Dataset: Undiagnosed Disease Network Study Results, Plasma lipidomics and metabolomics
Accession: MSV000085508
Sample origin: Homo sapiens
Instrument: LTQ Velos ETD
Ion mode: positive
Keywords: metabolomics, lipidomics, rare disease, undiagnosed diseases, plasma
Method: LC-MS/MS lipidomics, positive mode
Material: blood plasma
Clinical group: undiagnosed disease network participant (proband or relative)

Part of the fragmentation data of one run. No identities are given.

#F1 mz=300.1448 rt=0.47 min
# M/Z	rel. int.
74.034	5
83.991	6
96.076	11
112.994	6
123.043	15
149.174	14
152.130	9
152.996	8
181.987	9
202.149	6
205.158	5
211.156	15
212.095	18
215.036	6
225.211	9
240.911	16
256.945	5
259.089	5
264.236	8
268.209	4
282.207	43
283.161	100

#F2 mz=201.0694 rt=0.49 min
# M/Z	rel. int.
100.944	10
109.006	10
138.044	5
141.022	29
142.092	14
155.006	22
158.023	5
159.954	71
169.038	16
183.100	100
184.018	9

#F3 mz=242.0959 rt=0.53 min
# M/Z	rel. int.
74.069	14
80.987	8
82.115	10
98.116	12
111.104	59
122.119	16
123.123	26
129.014	10
142.033	41
154.096	36
158.187	12
170.072	10
170.893	29
181.165	9
183.027	37
192.124	13
198.002	37
200.136	100
205.988	48
207.783	13
213.160	27
223.141	23

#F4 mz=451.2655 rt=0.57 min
# M/Z	rel. int.
137.912	9
141.112	8
170.068	9
208.114	11
261.264	8
265.179	15
320.187	9
321.278	8
331.124	21
353.094	9
363.176	12
364.830	9
366.060	7
387.933	10
391.078	28
393.113	14
405.378	7
415.267	20
416.167	7
433.174	100
436.336	15
442.922	10

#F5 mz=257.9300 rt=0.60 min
# M/Z	rel. int.
107.961	3
113.084	8
122.935	10
125.043	5
127.894	5
129.958	6
151.028	8
158.143	3
159.115	8
170.211	7
172.845	2
180.114	7
183.170	8
188.883	12
197.116	3
209.079	6
217.133	4
222.159	4
230.047	6
239.179	50
240.195	70
241.107	100

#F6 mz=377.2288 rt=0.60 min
# M/Z	rel. int.
130.898	13
242.957	16
256.893	16
260.863	54
278.852	82
292.876	17
296.863	100
301.017	13
316.819	19

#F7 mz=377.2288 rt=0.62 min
# M/Z	rel. int.
120.993	6
123.022	7
137.926	7
163.048	12
183.091	5
194.011	6
232.166	5
279.185	10
303.181	6
314.080	14
315.343	7
316.899	24
317.876	10
319.075	28
320.146	18
333.177	6
335.316	6
341.163	12
342.287	6
350.047	6
358.950	100
359.876	18

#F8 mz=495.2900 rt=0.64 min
# M/Z	rel. int.
251.047	12
283.217	11
295.349	17
308.255	10
309.139	11
337.242	10
343.983	11
365.130	11
372.303	15
375.207	15
407.282	17
410.939	10
412.764	17
435.208	34
436.217	20
437.332	45
439.232	79
450.920	30
452.978	13
477.098	100
478.151	28
487.492	24

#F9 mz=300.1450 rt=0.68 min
# M/Z	rel. int.
86.108	15
114.096	11
125.119	20
136.001	6
149.998	6
156.881	14
167.027	14
184.100	6
212.226	19
225.240	10
225.967	13
236.927	9
241.139	8
242.129	12
254.094	7
255.078	11
259.022	15
264.274	6
264.941	6
268.174	14
282.268	59
283.177	100

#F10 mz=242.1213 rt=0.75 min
# M/Z	rel. int.
58.068	7
88.121	11
98.125	4
123.073	7
140.032	5
145.891	12
149.983	9
155.994	5
164.948	5
166.181	7
181.034	7
183.195	19
184.122	10
184.996	5
194.213	4
196.132	9
200.890	19
206.156	8
208.956	4
214.148	15
224.098	100
225.126	23

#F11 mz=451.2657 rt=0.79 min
# M/Z	rel. int.
99.073	7
123.142	8
137.068	6
155.074	7
171.064	12
321.213	10
323.387	6
331.244	9
335.086	6
353.030	12
360.756	6
388.152	11
391.112	15
393.218	25
397.303	8
405.431	7
410.140	7
415.253	20
416.304	6
433.235	100
434.138	20
435.141	11

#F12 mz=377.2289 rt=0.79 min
# M/Z	rel. int.
101.905	12
133.830	11
151.074	13
240.949	13
241.838	12
256.891	33
257.920	11
260.862	48
274.896	18
278.852	100
292.875	19
296.864	96
316.822	30
340.831	20
349.426	11

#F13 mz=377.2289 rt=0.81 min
# M/Z	rel. int.
111.032	8
123.027	10
124.098	5
255.029	11
256.195	7
261.097	12
271.133	11
278.892	17
285.333	9
289.121	8
297.315	6
298.096	6
299.167	8
303.158	10
316.929	48
317.893	9
338.755	7
341.205	6
350.080	8
359.030	100
360.141	32
360.978	7

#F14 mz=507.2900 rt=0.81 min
# M/Z	rel. int.
117.087	28
123.042	62
137.057	54
137.130	30
197.079	60
211.095	53
214.995	30
256.149	29
265.087	27
285.132	31
295.132	30
321.833	30
387.080	29
449.499	33
482.130	30
488.950	100
494.728	30

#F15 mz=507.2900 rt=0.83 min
# M/Z	rel. int.
160.824	17
197.048	18
222.000	12
237.094	11
268.277	26
270.943	13
285.062	21
341.184	13
359.152	12
361.124	12
375.225	13
408.848	12
419.170	30
429.224	21
433.254	18
443.000	11
446.945	18
449.125	32
462.817	11
463.866	16
489.342	100
490.293	17

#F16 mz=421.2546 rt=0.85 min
# M/Z	rel. int.
88.030	11
95.134	10
123.108	13
129.085	13
153.033	10
155.034	13
267.129	11
300.907	22
316.841	18
328.979	24
335.194	13
338.083	14
344.656	21
361.057	58
363.000	24
377.106	27
379.190	10
385.209	20
389.176	22
391.217	10
402.979	100
404.192	21

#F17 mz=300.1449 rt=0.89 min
# M/Z	rel. int.
84.100	6
88.113	5
113.004	7
114.126	11
177.192	8
179.228	12
184.015	9
211.190	13
212.135	13
214.057	17
224.933	15
238.183	12
241.149	13
242.113	16
245.224	5
254.155	13
258.192	18
259.201	8
265.324	9
268.139	7
282.162	100
283.123	81

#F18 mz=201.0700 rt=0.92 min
# M/Z	rel. int.
88.078	87
97.131	6
114.075	49
141.188	36
142.105	38
155.168	15
158.975	19
160.039	54
161.002	12
173.066	5
183.181	100
184.026	8

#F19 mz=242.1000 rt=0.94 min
# M/Z	rel. int.
106.065	1
201.069	1
242.096	100

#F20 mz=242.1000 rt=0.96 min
# M/Z	rel. int.
71.091	26
112.080	29
114.090	44
124.083	52
126.143	17
142.136	64
158.196	14
164.213	22
164.963	14
169.962	45
182.151	41
183.134	65
184.188	79
185.048	21
186.169	37
194.126	21
200.087	81
201.178	68
206.091	100
214.226	35
225.236	61
239.101	16

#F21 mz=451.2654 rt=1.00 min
# M/Z	rel. int.
245.253	12
292.061	12
296.914	11
303.175	10
321.206	15
322.803	13
331.234	12
363.207	10
366.393	19
367.290	13
369.346	22
387.776	19
391.064	37
393.135	31
403.271	14
405.256	12
406.889	13
414.993	11
419.372	14
433.077	100
434.134	34
442.752	35

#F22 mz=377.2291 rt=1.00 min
# M/Z	rel. int.
96.947	11
97.934	11
128.953	13
142.968	11
239.273	11
256.892	20
260.863	43
278.851	87
296.864	100
316.818	24
340.827	18

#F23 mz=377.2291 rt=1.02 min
# M/Z	rel. int.
103.055	9
137.070	10
139.019	8
205.087	7
209.112	13
216.118	7
243.118	9
269.197	7
278.891	19
289.288	7
300.092	10
316.857	45
318.003	9
321.103	10
331.260	7
333.108	18
334.908	10
341.403	23
342.327	11
350.130	13
358.876	100
359.973	37

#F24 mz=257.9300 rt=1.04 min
# M/Z	rel. int.
99.087	6
125.119	2
137.061	5
141.038	5
167.132	3
168.015	3
170.097	4
183.201	3
197.082	2
198.163	9
201.092	5
212.086	13
215.907	5
223.086	9
226.145	9
229.254	2
230.183	3
234.007	4
235.042	3
239.195	13
240.134	100
241.226	44

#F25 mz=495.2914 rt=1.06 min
# M/Z	rel. int.
142.936	18
239.175	20
241.258	9
243.184	14
255.110	18
269.178	13
273.256	10
305.256	12
306.172	9
319.144	17
321.209	15
330.229	14
335.147	13
396.982	26
435.145	100
437.032	87
439.191	99
451.161	23
453.090	18
477.240	99
478.344	41
488.048	12

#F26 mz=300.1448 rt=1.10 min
# M/Z	rel. int.
110.981	5
127.996	3
142.846	3
164.159	3
168.044	10
181.172	14
195.136	4
197.099	4
200.064	6
202.111	5
205.101	6
212.146	12
226.259	8
241.205	17
259.252	5
264.112	5
268.263	12
269.972	2
272.254	3
282.219	100
283.167	98
300.141	23

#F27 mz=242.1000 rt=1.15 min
# M/Z	rel. int.
106.065	1
201.070	1
242.096	100

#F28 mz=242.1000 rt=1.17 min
# M/Z	rel. int.
123.987	6
126.072	8
129.839	4
138.115	10
140.829	9
151.089	8
153.170	3
156.140	16
157.171	15
165.057	6
166.198	5
168.085	10
168.990	17
182.036	41
183.140	5
196.070	11
198.213	18
200.236	14
200.931	16
206.198	4
223.836	100
225.155	55

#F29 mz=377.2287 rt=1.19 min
# M/Z	rel. int.
109.099	11
114.003	12
126.097	10
139.848	10
144.062	13
186.150	10
220.974	11
256.891	34
260.863	46
274.891	18
278.851	100
296.863	83
316.819	26
334.824	14
340.827	27

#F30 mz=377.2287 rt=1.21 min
# M/Z	rel. int.
133.035	7
169.957	5
211.109	5
217.051	5
239.138	5
257.190	7
260.209	5
279.096	23
289.153	6
290.355	7
293.118	6
294.960	5
299.799	8
303.136	12
315.241	11
317.021	41
317.769	9
319.289	8
341.270	12
342.333	5
358.996	100
359.968	43

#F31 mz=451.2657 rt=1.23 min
# M/Z	rel. int.
151.065	13
155.052	15
225.123	15
303.226	22
357.136	38
360.789	25
363.659	32
366.005	22
369.177	15
388.028	41
391.258	43
392.040	29
393.019	28
405.414	35
407.161	17
415.446	17
419.358	18
429.473	24
432.721	48
433.381	100
434.256	34
442.710	52

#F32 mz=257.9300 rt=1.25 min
# M/Z	rel. int.
88.099	6
117.122	6
123.016	22
129.140	6
142.007	9
145.080	7
156.159	6
170.163	9
171.196	10
181.225	7
196.247	6
199.101	9
213.182	5
214.254	26
215.019	19
216.202	21
221.792	20
223.220	20
228.995	12
230.283	12
240.220	100
241.167	48

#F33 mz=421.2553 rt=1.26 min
# M/Z	rel. int.
162.870	6
169.041	7
280.128	6
290.808	7
300.833	10
322.817	100
340.830	11
349.798	6
353.775	6
384.792	27
402.802	10

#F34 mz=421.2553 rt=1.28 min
# M/Z	rel. int.
109.070	9
137.053	11
156.205	12
221.025	9
291.265	9
295.207	12
300.284	7
322.864	13
337.219	8
360.843	15
362.136	23
363.201	21
375.360	15
377.048	16
378.189	12
379.104	7
380.920	12
385.284	25
398.930	10
403.012	100
403.979	45
404.935	16

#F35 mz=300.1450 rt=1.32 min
# M/Z	rel. int.
99.095	4
100.056	6
150.170	5
168.077	3
200.114	3
210.806	5
220.055	5
226.139	20
227.178	3
229.268	5
240.116	15
241.092	6
243.202	5
250.138	3
254.193	12
265.185	4
268.124	20
272.056	7
274.184	4
276.869	3
282.215	76
283.153	100

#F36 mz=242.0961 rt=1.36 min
# M/Z	rel. int.
106.065	2
196.079	1
201.069	1
214.091	1
242.096	100

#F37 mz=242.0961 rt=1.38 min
# M/Z	rel. int.
94.113	8
98.078	7
100.111	10
105.944	3
138.098	7
139.032	4
169.179	6
169.937	4
179.131	4
182.132	33
183.230	14
192.940	4
195.084	8
196.117	6
198.130	11
200.801	25
206.250	19
210.246	5
219.173	11
224.257	93
225.123	100
225.766	16

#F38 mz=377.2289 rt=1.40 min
# M/Z	rel. int.
133.162	12
142.947	11
144.064	19
173.930	12
193.115	9
229.884	11
256.893	16
260.862	49
274.892	22
278.852	100
296.864	100
310.869	11
316.819	24
328.175	11
334.827	12
340.827	39
358.839	16
371.263	12

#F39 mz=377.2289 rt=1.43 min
# M/Z	rel. int.
88.113	21
140.983	8
151.146	12
183.033	9
223.158	13
273.087	8
278.823	21
281.290	10
289.208	12
291.951	16
303.131	15
316.871	56
318.127	9
319.183	14
331.264	8
332.831	11
334.933	9
345.117	10
349.886	22
355.144	13
358.977	100
360.221	38

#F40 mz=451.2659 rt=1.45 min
# M/Z	rel. int.
131.926	7
165.075	6
170.982	8
191.152	8
261.037	15
293.196	8
304.994	7
307.098	9
331.065	12
365.037	7
366.354	14
366.974	8
391.086	49
392.943	19
407.086	17
409.936	15
415.100	17
419.165	7
422.987	10
423.969	8
433.118	100
433.949	33

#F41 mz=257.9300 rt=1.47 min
# M/Z	rel. int.
85.019	4
127.984	8
139.954	4
143.127	4
151.092	5
156.921	7
173.065	5
175.963	3
178.015	3
193.235	6
197.119	3
198.992	6
212.211	13
213.976	10
214.951	7
216.071	8
216.850	9
226.069	4
230.020	7
239.281	38
240.130	82
241.104	100

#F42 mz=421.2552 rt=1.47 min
# M/Z	rel. int.
90.020	4
97.905	5
127.917	5
175.041	4
180.902	6
186.210	5
234.086	5
292.755	5
297.095	5
322.817	100
338.880	8
340.827	13
357.289	6
384.792	25

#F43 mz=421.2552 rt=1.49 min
# M/Z	rel. int.
168.980	9
211.166	6
215.020	6
265.135	7
289.315	9
293.143	8
295.336	6
301.148	11
323.907	6
329.010	6
337.294	9
359.379	7
360.996	26
362.025	12
363.403	18
375.652	15
379.231	18
385.298	7
389.365	13
402.991	100
404.128	39
412.788	11

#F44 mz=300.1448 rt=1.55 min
# M/Z	rel. int.
84.012	4
109.084	4
110.114	4
113.926	4
118.952	4
126.141	6
141.133	20
160.100	5
164.188	4
169.165	6
170.075	4
182.211	8
212.053	6
221.013	3
229.251	4
240.055	24
241.109	8
242.145	13
254.108	11
268.095	4
282.097	55
283.131	100

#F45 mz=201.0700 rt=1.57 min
# M/Z	rel. int.
113.040	13
113.936	35
119.058	5
131.941	22
140.902	20
141.946	10
143.116	24
155.052	24
158.027	42
158.966	9
159.906	58
173.201	100
183.185	95
184.129	5

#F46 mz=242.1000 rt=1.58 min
# M/Z	rel. int.
106.065	1
201.070	1
242.096	100

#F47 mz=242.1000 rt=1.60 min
# M/Z	rel. int.
74.102	9
91.028	14
126.145	13
142.185	34
155.065	8
156.074	30
156.990	12
172.121	13
180.934	27
182.041	46
188.190	27
200.103	58
200.953	22
205.209	18
206.116	11
206.935	12
209.053	15
212.025	16
222.190	15
223.195	37
224.122	100
225.148	62

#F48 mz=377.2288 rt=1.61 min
# M/Z	rel. int.
110.131	8
128.953	9
144.064	16
188.828	9
256.892	28
260.863	44
261.042	12
278.852	100
278.874	14
296.863	76
298.819	11
316.819	17
316.903	10
323.909	9
340.828	20

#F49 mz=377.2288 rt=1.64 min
# M/Z	rel. int.
97.094	3
112.931	3
180.059	4
195.101	5
197.113	4
209.036	5
211.217	3
215.194	3
245.010	3
249.092	4
256.936	5
275.181	5
286.967	5
295.083	5
304.979	4
315.210	4
316.849	35
319.079	19
345.087	12
349.909	4
358.946	100
360.029	10

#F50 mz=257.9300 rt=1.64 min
# M/Z	rel. int.
98.975	45
138.992	17
156.174	22
186.058	25
257.933	100

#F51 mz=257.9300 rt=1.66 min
# M/Z	rel. int.
106.061	5
108.031	4
119.093	5
123.998	4
139.168	9
142.090	8
149.004	4
165.077	5
170.046	12
198.125	10
199.198	8
211.068	6
212.136	5
213.192	5
215.143	8
222.961	16
225.212	9
226.024	6
230.154	6
239.091	15
240.082	100
241.213	70

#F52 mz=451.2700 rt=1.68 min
# M/Z	rel. int.
136.965	5
251.116	6
292.995	9
302.948	5
307.162	8
347.740	5
363.198	5
365.220	8
365.980	11
369.035	6
377.266	14
379.191	5
387.423	9
390.869	10
392.988	14
414.982	13
419.207	16
425.940	8
429.726	7
433.113	100
433.934	11
435.179	7

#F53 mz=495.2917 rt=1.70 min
# M/Z	rel. int.
169.085	15
205.137	22
239.156	23
249.003	20
309.061	20
337.227	27
365.178	50
375.073	37
381.080	22
386.105	27
396.981	35
405.323	19
407.764	18
421.300	30
423.051	22
435.159	42
436.988	76
439.221	100
467.178	28
475.528	56
477.254	55
478.205	27

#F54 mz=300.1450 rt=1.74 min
# M/Z	rel. int.
97.097	9
102.131	9
113.095	16
124.126	15
127.077	9
141.106	7
168.093	20
173.105	15
186.077	22
198.003	23
210.026	14
212.214	32
225.052	12
229.243	11
237.911	7
240.911	51
241.847	26
242.821	25
256.322	17
265.281	48
281.303	8
283.323	100

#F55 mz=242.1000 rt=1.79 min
# M/Z	rel. int.
106.065	1
201.068	1
242.096	100

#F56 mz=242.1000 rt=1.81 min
# M/Z	rel. int.
84.910	25
97.000	14
101.105	11
110.982	22
122.886	29
126.079	22
128.051	13
129.166	11
154.156	23
154.941	27
182.188	17
183.827	14
185.141	25
186.163	13
191.979	14
196.247	24
200.126	11
201.082	13
206.106	10
206.981	11
224.128	100
225.074	62

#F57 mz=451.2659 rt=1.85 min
# M/Z	rel. int.
209.208	19
217.170	20
223.176	18
241.201	19
297.355	17
303.186	20
331.261	20
353.157	20
362.910	21
365.923	36
375.105	35
377.218	20
388.079	17
390.684	45
393.089	29
406.730	18
409.951	40
415.184	26
421.247	15
433.261	100
434.248	37
442.247	39

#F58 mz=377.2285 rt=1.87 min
# M/Z	rel. int.
113.049	9
130.103	3
163.011	5
168.041	7
179.800	5
195.112	7
247.158	4
257.210	3
261.094	5
265.267	4
270.109	5
271.151	6
272.763	4
278.957	11
289.205	4
316.893	34
333.100	9
335.319	9
337.215	3
349.964	11
358.985	100
360.105	6

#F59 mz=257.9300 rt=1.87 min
# M/Z	rel. int.
98.975	37
156.175	19
186.057	20
214.953	20
257.932	100

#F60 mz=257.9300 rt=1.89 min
# M/Z	rel. int.
123.072	3
126.109	6
128.013	5
140.154	5
173.021	3
182.103	3
184.015	4
187.037	4
196.222	3
198.178	1
211.103	5
215.076	14
220.980	8
221.971	3
226.228	4
229.241	8
230.256	16
239.277	23
240.193	66
241.172	100
